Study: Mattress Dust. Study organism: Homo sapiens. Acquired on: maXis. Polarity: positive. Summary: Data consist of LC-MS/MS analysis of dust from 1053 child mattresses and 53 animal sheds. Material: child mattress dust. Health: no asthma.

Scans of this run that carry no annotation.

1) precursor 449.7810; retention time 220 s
210.1482 100
435.3293 61
209.1635 55
182.1519 46
336.2271 36
100.1122 34
326.2772 34
226.1908 29
228.1596 15
140.0707 12
128.0719 11
308.2674 9
227.1769 8
139.0878 6
417.3210 6
192.1380 6

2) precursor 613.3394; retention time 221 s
613.3399 100
303.0570 4

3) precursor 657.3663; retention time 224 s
657.3673 100
656.3585 1

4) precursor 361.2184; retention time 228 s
361.2164 100
174.0707 7
359.1880 5

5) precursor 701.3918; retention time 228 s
701.3932 100

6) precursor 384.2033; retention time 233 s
384.2007 100
382.2000 9

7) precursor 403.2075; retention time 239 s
403.2049 100
284.1422 29
245.0609 28
233.0727 27

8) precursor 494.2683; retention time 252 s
494.2661 100
177.1136 10
491.7611 7
491.2568 7
492.2722 6

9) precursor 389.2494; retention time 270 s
389.2497 100
387.1980 24
149.0232 4

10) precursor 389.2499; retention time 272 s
389.2490 100
387.1987 14
149.0265 5

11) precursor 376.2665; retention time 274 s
257.1734 100
258.1773 17
376.2673 14
149.1328 6
109.1009 6
167.1417 6

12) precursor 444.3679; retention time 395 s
307.2612 100
444.3667 55
308.2637 24
325.2714 22
263.2360 15
99.0446 14
245.2262 14
109.1021 10
123.1155 8
165.1633 6
326.2777 6
133.1007 6
119.0856 6
121.0993 6
323.2585 6
147.1152 5
107.0839 5
189.1629 5

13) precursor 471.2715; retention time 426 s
471.2693 100
468.8021 9
405.1544 6
468.2983 5
453.2581 4
369.1362 4

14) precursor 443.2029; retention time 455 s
443.2019 100
142.9376 20
363.2447 11
193.0626 6
437.1922 5
381.1921 5
383.1519 4

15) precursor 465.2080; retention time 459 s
385.2910 100
386.2908 21
419.1747 16
401.1648 7
383.1523 5
420.1790 5
365.1437 5
437.1845 5

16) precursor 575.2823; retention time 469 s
575.2832 100
455.3312 8
495.3255 8
142.9363 4

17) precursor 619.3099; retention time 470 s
619.3101 100
499.3600 8
500.3643 3
539.3596 1

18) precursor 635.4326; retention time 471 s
635.4331 100
596.6229 5
539.4069 4

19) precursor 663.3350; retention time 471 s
663.3356 100
543.3910 6
544.3928 3
661.3939 2

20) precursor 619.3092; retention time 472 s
619.3095 100
499.3589 10
539.3429 5
500.3669 4
617.3602 4

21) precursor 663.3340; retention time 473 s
663.3350 100
661.3919 10
543.3881 5

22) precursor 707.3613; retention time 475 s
707.3578 100
705.4111 4
587.4127 3

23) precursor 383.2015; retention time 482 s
246.2388 100
228.2320 47
295.2578 39
327.1349 32
383.2010 25
310.3453 21
337.2019 16

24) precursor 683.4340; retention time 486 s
683.4335 100
597.3174 2

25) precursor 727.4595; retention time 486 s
727.4601 100

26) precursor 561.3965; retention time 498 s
561.3962 100

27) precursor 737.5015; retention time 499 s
737.5006 100
306.2662 2

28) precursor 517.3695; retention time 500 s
517.3707 100
383.1907 2

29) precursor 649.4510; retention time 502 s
649.4505 100
648.4059 1

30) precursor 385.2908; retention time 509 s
385.2912 100
297.2759 16
298.2798 4
